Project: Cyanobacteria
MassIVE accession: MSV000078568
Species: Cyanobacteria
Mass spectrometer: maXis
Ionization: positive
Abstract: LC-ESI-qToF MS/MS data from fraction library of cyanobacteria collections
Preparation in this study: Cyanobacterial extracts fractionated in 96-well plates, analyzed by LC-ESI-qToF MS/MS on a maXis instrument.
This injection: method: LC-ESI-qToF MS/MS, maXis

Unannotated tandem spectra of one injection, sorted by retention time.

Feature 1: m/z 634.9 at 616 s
intense [above 50% of base peak] at m/z 227.0,362.9,430.9.
moderate [10-50%] at m/z 159.0,294.9,431.9,498.9.
faint [below 10%] at m/z 67.2,91.0,105.0,228.0,229.0,309.3,359.1,363.9,364.9,432.9,558.5,566.9,568.9,569.3,598.4.

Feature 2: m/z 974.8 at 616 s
intense [above 50% of base peak] at m/z 227.0.
moderate [10-50%] at m/z 159.0,362.9,363.9,430.9,566.9,634.9,702.9,770.8,838.8.
faint [below 10%] at m/z 98.0,235.1,294.9,352.9,364.9,498.9,770.9,771.8,804.9,839.8,906.8,974.8.

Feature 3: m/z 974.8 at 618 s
intense [above 50% of base peak] at m/z 227.0.
moderate [10-50%] at m/z 159.0,294.9,362.9,430.9,467.5,566.9,702.9,770.9,838.8.
faint [below 10%] at m/z 155.2,221.4,228.0,275.8,285.0,408.9,499.9,634.9,703.9,772.8,839.9,974.7.

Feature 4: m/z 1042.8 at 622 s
intense [above 50% of base peak] at m/z 227.0,362.9,430.9.
moderate [10-50%] at m/z 498.9,566.9,634.9,702.9,736.9,770.8,771.9,838.8,906.8,909.6,940.8,941.3,975.9.
faint [below 10%] at m/z 159.0,362.9,432.9,737.3,775.4,941.8.

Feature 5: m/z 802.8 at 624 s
intense [above 50% of base peak] at m/z 227.0.
moderate [10-50%] at m/z 159.0,228.0,362.9,430.9,431.9,498.9,566.9,799.7,800.7.
faint [below 10%] at m/z 160.3,277.2,353.1,354.9,364.9,398.2,431.1,434.3,503.3,521.5,532.4,770.8.

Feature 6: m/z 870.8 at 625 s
intense [above 50% of base peak] at m/z 227.0,362.9.
moderate [10-50%] at m/z 159.0,294.9,363.9,430.9,431.9,498.9,566.9,634.9,702.9,801.7,870.7.
faint [below 10%] at m/z 54.4,80.4,227.2,247.1,286.2,533.3,551.5,614.4,714.8.

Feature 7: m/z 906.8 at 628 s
intense [above 50% of base peak] at m/z 227.0,634.9.
moderate [10-50%] at m/z 294.9,362.9,430.9,498.9,566.9,635.9,702.9,770.9,903.6.
faint [below 10%] at m/z 149.1,159.0,228.0,317.9,364.9,371.2,428.9,626.9,771.8,838.8,906.7.

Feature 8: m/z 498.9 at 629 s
intense [above 50% of base peak] at m/z 227.0.
moderate [10-50%] at m/z 159.0,362.9.
faint [below 10%] at m/z 228.0,294.9,430.9,495.6.

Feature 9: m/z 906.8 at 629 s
intense [above 50% of base peak] at m/z 227.0.
moderate [10-50%] at m/z 159.0,294.9,362.9,430.9,498.9,566.9,634.9,702.9,770.9.
faint [below 10%] at m/z 161.1,229.0,242.9,261.0,339.1,363.9,499.9,636.9,703.8,771.8,826.9,903.6.

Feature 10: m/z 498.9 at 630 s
intense [above 50% of base peak] at m/z 227.0.
moderate [10-50%] at m/z 159.0,362.9,430.9.
faint [below 10%] at m/z 75.1,91.0,121.4,226.9,227.0,228.0,294.3,295.9,364.9,463.3,473.2,495.3,495.6,496.3,496.3,496.5,496.8,497.4.

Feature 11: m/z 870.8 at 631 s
intense [above 50% of base peak] at m/z 227.0.
moderate [10-50%] at m/z 91.0,155.7,172.1,247.1,294.9,354.1,362.9,430.9,533.3,540.9,566.9,593.3,599.8,634.9,743.3,800.7,867.6,868.6.
faint [below 10%] at m/z 213.2,714.6,770.8.

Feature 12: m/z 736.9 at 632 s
intense [above 50% of base peak] at m/z 227.0.
moderate [10-50%] at m/z 159.0,362.9,430.9,498.9,566.9.
faint [below 10%] at m/z 166.1,217.1,229.4,294.9,352.8,364.9,431.9,437.0,445.6,533.2,601.0,634.9,722.0,733.5,736.5,737.2.

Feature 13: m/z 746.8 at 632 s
intense [above 50% of base peak] at m/z 709.4.
moderate [10-50%] at m/z 159.0,181.1,201.0,216.9,227.0,242.9,540.9,693.3,710.4,711.4,746.8.
faint [below 10%] at m/z 180.1,274.0,304.2,368.9,430.9,460.4,472.9,475.0,521.2,740.5.

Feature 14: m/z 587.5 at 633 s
intense [above 50% of base peak] at m/z 587.5.
moderate [10-50%] at m/z 159.0,362.9.
faint [below 10%] at m/z 91.0,108.0,133.1,182.0,216.9,226.9,431.9,447.9,453.9,454.8,480.5,492.5,567.9,583.9,584.4,585.4,585.6,587.3,587.5.

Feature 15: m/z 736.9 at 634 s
intense [above 50% of base peak] at m/z 227.0.
moderate [10-50%] at m/z 159.0,239.0,362.9,428.0,430.9,431.9,498.9,566.9,733.5,736.5.
faint [below 10%] at m/z 59.1,271.0,294.9,303.2,363.9,438.2,475.4,522.6,523.6,566.7,734.6.

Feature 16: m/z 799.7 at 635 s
intense [above 50% of base peak] at m/z 227.0.
moderate [10-50%] at m/z 159.0,284.9,362.9,430.9,498.9,522.5,566.9,795.6,799.7.
faint [below 10%] at m/z 201.0,216.9,229.0,237.2,271.0,353.1,367.0,375.3,410.9,530.9,592.8,702.9.

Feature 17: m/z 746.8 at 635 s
intense [above 50% of base peak] at m/z 709.4.
moderate [10-50%] at m/z 109.1,159.0,227.0,430.9,472.9,710.4,711.4,744.8,746.8.
faint [below 10%] at m/z 205.1,229.6,362.9,378.9,414.3,477.2,614.8,664.8,677.7,709.5,731.0,745.2.

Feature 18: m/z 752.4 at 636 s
intense [above 50% of base peak] at m/z 709.4,710.4,711.4.
moderate [10-50%] at m/z 159.0,227.0,320.9,430.9,445.1,566.9,695.3,696.4,712.4,750.5.
faint [below 10%] at m/z 57.5,420.8,556.9,574.8,614.9,621.3,651.6,711.6,749.5.

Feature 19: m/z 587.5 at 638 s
intense [above 50% of base peak] at m/z 587.5.
moderate [10-50%] at m/z 159.0,227.0,362.9,430.9,543.4,553.9,584.6,585.4,585.5,587.4,587.5.
faint [below 10%] at m/z 129.0,154.6,268.0,270.3,363.9,420.9,425.1,454.9,584.4,584.4.

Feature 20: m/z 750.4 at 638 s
intense [above 50% of base peak] at m/z 709.4,711.4,712.4.
moderate [10-50%] at m/z 226.9,362.9,430.9,693.4,710.4,710.7,746.8,747.6,747.8,748.8,750.5.
faint [below 10%] at m/z 198.0,235.0,463.2,466.5,612.4,694.2,694.3,713.4.

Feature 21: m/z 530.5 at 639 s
intense [above 50% of base peak] at m/z 530.5.
moderate [10-50%] at m/z 227.0.
faint [below 10%] at m/z 134.0,159.0,190.0,226.9,230.9,300.1,362.9,375.3,420.9,424.9,430.9,465.2,470.0,498.9,509.9,527.5,528.3,528.5,530.1,530.3.

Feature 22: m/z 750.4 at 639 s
intense [above 50% of base peak] at m/z 709.4,710.4,711.4.
moderate [10-50%] at m/z 159.0,226.9,362.9,693.3,712.4,746.8,747.9,750.5,750.5.
faint [below 10%] at m/z 228.0,425.3,482.5,546.1,653.4,666.8,695.3,709.3,717.5,750.4.

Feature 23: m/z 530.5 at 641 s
intense [above 50% of base peak] at m/z 530.5.
moderate [10-50%] at m/z 159.0.
faint [below 10%] at m/z 67.7,120.0,147.0,147.1,151.1,177.0,220.6,227.0,284.3,326.8,362.9,430.9,465.3,488.3,496.3,508.3,526.8,527.3,530.4,530.4.

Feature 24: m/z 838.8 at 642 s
intense [above 50% of base peak] at m/z 227.0.
moderate [10-50%] at m/z 362.9,430.9,498.9,566.9,702.9.
faint [below 10%] at m/z 159.0,228.0,294.9,431.9,567.9,634.9,703.9,770.9,838.7,838.8.

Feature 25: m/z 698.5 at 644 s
intense [above 50% of base peak] at m/z 227.0,430.9.
moderate [10-50%] at m/z 159.0,362.9,498.9,566.9,642.5,698.5.
faint [below 10%] at m/z 76.4,177.0,193.1,221.9,228.0,294.9,447.9,453.3,474.4,495.3,627.1,634.9,669.5,695.6.

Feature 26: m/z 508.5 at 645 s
intense [above 50% of base peak] at m/z 508.5.
faint [below 10%] at m/z 166.6,172.2,216.9,226.9,254.3,256.3,257.3,284.3,284.4,286.3,306.9,312.3,371.2,437.3,440.1,506.0,506.5,506.6,508.4,508.4,508.5.

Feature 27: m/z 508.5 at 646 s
intense [above 50% of base peak] at m/z 508.5.
faint [below 10%] at m/z 102.1,152.1,188.1,208.7,227.0,254.3,256.3,257.3,284.3,285.3,286.3,312.3,343.4,369.2,430.9,437.2,467.7,506.5,508.8,508.8,508.9.

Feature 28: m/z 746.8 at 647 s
intense [above 50% of base peak] at m/z 709.4.
moderate [10-50%] at m/z 159.0,184.9,227.0,243.9,337.8,362.9,388.9,447.2,476.0,608.9,612.0,710.4,711.4,712.4,744.8,746.9.
faint [below 10%] at m/z 187.1,430.9,495.6,498.9,744.5.

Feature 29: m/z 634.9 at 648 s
intense [above 50% of base peak] at m/z 159.0,227.0,362.9,430.9.
moderate [10-50%] at m/z 294.9,498.9.
faint [below 10%] at m/z 50.5,55.9,123.1,133.0,158.0,210.2,228.0,282.3,363.9,432.9,442.9,472.7,566.9,592.5,632.4,634.9.

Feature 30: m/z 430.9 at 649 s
intense [above 50% of base peak] at m/z 227.0.
moderate [10-50%] at m/z 159.0,362.9.
faint [below 10%] at m/z 228.0,294.9.
